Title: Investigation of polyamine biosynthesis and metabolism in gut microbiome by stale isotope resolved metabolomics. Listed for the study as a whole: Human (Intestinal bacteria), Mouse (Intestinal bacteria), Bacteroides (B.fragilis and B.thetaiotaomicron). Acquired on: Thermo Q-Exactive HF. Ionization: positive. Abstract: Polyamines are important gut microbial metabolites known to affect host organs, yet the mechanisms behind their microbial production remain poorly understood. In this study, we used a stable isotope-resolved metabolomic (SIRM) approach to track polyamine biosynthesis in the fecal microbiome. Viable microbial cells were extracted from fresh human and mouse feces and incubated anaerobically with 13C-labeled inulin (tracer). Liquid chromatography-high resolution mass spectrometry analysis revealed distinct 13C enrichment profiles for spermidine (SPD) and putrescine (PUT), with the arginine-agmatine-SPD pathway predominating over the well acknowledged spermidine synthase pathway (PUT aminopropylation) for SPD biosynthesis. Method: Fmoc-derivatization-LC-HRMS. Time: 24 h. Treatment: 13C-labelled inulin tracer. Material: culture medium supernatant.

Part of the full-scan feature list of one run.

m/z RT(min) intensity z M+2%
89.0601 16.96 3.1e6 - -
205.0856 16.96 1.8e6 - -
91.0394 16.96 1.6e6 - -
139.1115 16.96 1.5e6 - -
85.0653 16.96 1.0e6 - -
130.1196 16.97 8.3e5 - -
150.0265 16.98 1.2e6 - -
120.0237 16.99 2.7e6 - -
87.0809 16.99 6.6e5 - -
130.1989 16.99 9.1e5 - -
114.0915 17.00 3.0e6 - -
102.0916 17.00 8.0e5 - -
81.0704 17.01 2.2e6 - -
179.0853 17.01 8.2e5 - -
143.0393 17.01 2.3e6 1 -
130.1185 17.01 7.5e5 - -
118.0863 17.01 6.4e5 - -
280.1619 17.02 8.0e5 - -
136.0213 17.03 2.0e6 - -
130.1641 17.03 1.8e6 - -
102.0133 17.03 1.5e6 - -
101.0964 17.04 1.4e6 - -
137.0595 17.04 6.5e5 - -
91.0394 17.05 1.6e6 - -
148.0183 17.05 7.4e5 - -
114.0915 17.05 2.9e6 - -
106.9922 17.05 1.1e6 - -
149.0447 17.05 6.3e5 - -
113.0962 17.05 6.1e5 - -
199.1802 17.05 5.2e5 - -
129.1274 17.06 7.6e5 - -
89.0601 17.06 3.1e6 - -
81.0704 17.06 2.1e6 - -
101.0963 17.08 1.4e6 - -
131.1567 17.09 9.5e5 - -
130.1187 17.09 6.9e5 - -
123.1169 17.09 5.0e5 - -
153.1271 17.09 2.9e6 - -
79.0548 17.09 1.8e6 - -
95.0859 17.09 6.4e5 - -
143.0394 17.10 2.1e6 - -
136.0214 17.10 1.8e6 - -
161.0499 17.10 7.3e5 - -
102.0133 17.11 1.4e6 - -
130.1989 17.11 6.7e5 - -
81.0704 17.11 2.1e6 - -
106.9921 17.11 1.1e6 - -
176.0132 17.11 7.5e5 - -
104.0497 17.12 2.9e6 1 -
79.0548 17.12 1.7e6 - -
108.0527 17.12 9.6e5 - -
137.1322 17.12 9.4e5 - -
130.1543 17.13 1.8e6 - -
136.0213 17.14 1.8e6 - -
88.1125 17.14 2.0e6 - -
130.1642 17.14 1.8e6 - -
139.1115 17.15 1.4e6 - -
115.1118 17.15 1.0e6 - -
104.0497 17.15 3.0e6 - -
136.0213 17.16 1.7e6 - -
114.0915 17.17 2.8e6 - -
120.0236 17.17 2.2e6 - -
101.0964 17.19 1.5e6 - -
116.0527 17.19 1.6e6 - -
87.0809 17.20 8.5e5 - -
136.0213 17.21 1.8e6 - -
79.0548 17.21 1.8e6 - -
121.1012 17.21 7.2e5 - -
130.1989 17.21 5.8e5 - -
130.0080 17.21 1.7e6 - -
136.0213 17.22 1.8e6 - -
98.5123 17.23 1.9e6 - -
130.1641 17.23 1.5e6 - -
80.0500 17.23 1.1e6 - -
113.9638 17.23 2.5e6 - -
106.9921 17.23 1.0e6 - -
136.0213 17.25 1.8e6 - -
88.1125 17.25 1.6e6 - -
130.1630 17.25 1.4e6 - -
120.0237 17.26 2.2e6 1 -
81.0704 17.26 2.1e6 - -
139.1115 17.26 1.5e6 - -
106.9922 17.27 9.6e5 - -
87.0445 17.27 6.5e5 - -
108.0527 17.28 1.0e6 - -
129.1274 17.28 7.5e5 1 -
149.0447 17.28 5.7e5 - -
100.0841 17.28 5.6e5 - -
130.1992 17.28 5.3e5 - -
103.0756 17.28 4.5e5 - -
102.1280 17.29 2.9e6 - -
131.1562 17.30 6.9e5 - -
130.1218 17.30 4.5e5 - -
79.0548 17.30 1.7e6 - -
102.0916 17.30 7.2e5 - -
130.1188 17.30 5.6e5 - -
114.0915 17.31 2.9e6 - -
136.0214 17.31 2.0e6 - -
149.9772 17.31 7.2e5 - -
91.0394 17.31 1.7e6 - -
131.1560 17.31 6.9e5 - -
139.1116 17.33 1.5e6 - -
91.0394 17.33 1.6e6 - -
102.1280 17.34 2.7e6 - -
136.0214 17.35 1.9e6 - -
120.0237 17.35 1.9e6 1 3
141.9584 17.35 1.7e6 - -
130.9662 17.36 1.3e6 - -
131.1647 17.36 5.7e5 - -
81.0704 17.37 2.2e6 - -
130.1189 17.37 4.7e5 1 -
101.0964 17.38 1.5e6 - -
91.0394 17.38 1.6e6 - -
85.0653 17.38 9.3e5 - -
149.0447 17.39 5.9e5 - -
95.0859 17.39 6.0e5 - -
136.0214 17.41 1.8e6 - -
130.1989 17.41 4.9e5 1 -
80.0500 17.41 1.0e6 - -
148.9768 17.41 6.5e5 - -
141.9585 17.42 2.1e6 - -
130.0081 17.42 1.4e6 - -
130.1655 17.43 7.5e5 - -
227.9561 17.44 4.8e5 - -
130.1200 17.44 4.6e5 - -
102.0133 17.45 9.5e5 - -
79.0548 17.45 1.9e6 - -
91.0394 17.45 1.7e6 - -
130.9662 17.45 1.6e6 1 -
115.1119 17.45 1.1e6 - -
131.1648 17.46 5.0e5 - -
81.0704 17.49 2.2e6 - -
99.5126 17.49 4.6e5 - -
183.0802 17.49 5.1e5 1 -
136.0214 17.50 1.8e6 - -
102.0133 17.50 8.6e5 - -
114.0916 17.50 2.6e6 - -
139.1115 17.50 1.5e6 - -
129.1274 17.50 8.6e5 - -
108.0527 17.51 1.0e6 - -
85.0653 17.51 9.3e5 - -
79.0548 17.51 1.9e6 - -
101.0964 17.51 1.6e6 - -
143.0394 17.51 9.8e5 - -
154.9900 17.51 4.4e5 - -
130.9662 17.52 1.9e6 - -
136.0214 17.52 1.8e6 - -
111.1170 17.52 5.4e5 - -
148.9768 17.53 7.5e5 - -
149.0447 17.55 6.1e5 - -
101.0963 17.55 1.4e6 - -
108.0527 17.55 8.9e5 - -
130.1990 17.57 4.3e5 - -
102.1280 17.58 1.9e6 - -
81.0704 17.58 2.1e6 - -
85.0653 17.59 9.7e5 - -
148.0183 17.59 4.5e5 - -
81.0704 17.61 2.1e6 - -
87.0045 17.61 6.8e5 - -
79.0548 17.62 1.7e6 - -
81.0704 17.63 2.1e6 - -
130.9662 17.63 1.9e6 - -
130.1549 17.63 1.3e6 - -
88.1125 17.63 1.2e6 - -
250.9721 17.63 8.5e5 - -
148.9768 17.63 7.9e5 1 -
111.9685 17.63 5.0e5 - -
102.1280 17.64 2.1e6 - -
136.0214 17.64 1.9e6 - -
120.0236 17.64 1.6e6 - -
159.9689 17.64 1.3e6 - -
131.9740 17.64 1.2e6 - -
80.0500 17.64 1.0e6 - -
131.1560 17.64 5.8e5 - -
99.0140 17.64 5.1e5 - -
182.9850 17.64 4.5e5 - -
97.5147 17.65 4.5e5 - -
130.0080 17.65 1.3e6 - -
139.1115 17.66 1.4e6 - -
81.0704 17.66 2.2e6 - -
116.0527 17.67 1.7e6 - -
106.9922 17.67 9.6e5 - -
79.0548 17.67 1.9e6 - -
135.1166 17.67 1.4e6 - -
83.0860 17.67 7.9e5 1 -
149.0446 17.67 5.7e5 - -
139.1115 17.69 1.4e6 - -
80.0500 17.69 1.0e6 - -
81.0704 17.70 2.3e6 - -
141.9584 17.74 2.9e6 - -
139.1115 17.74 1.3e6 - -
148.9768 17.74 8.6e5 - -
102.0916 17.74 6.6e5 - -
99.5125 17.74 4.7e5 - -
91.0394 17.75 1.8e6 - -
136.0214 17.75 1.7e6 - -
115.1118 17.75 1.2e6 - -
85.0653 17.75 9.6e5 - -
79.0548 17.75 1.8e6 - -
130.1542 17.75 1.0e6 - -
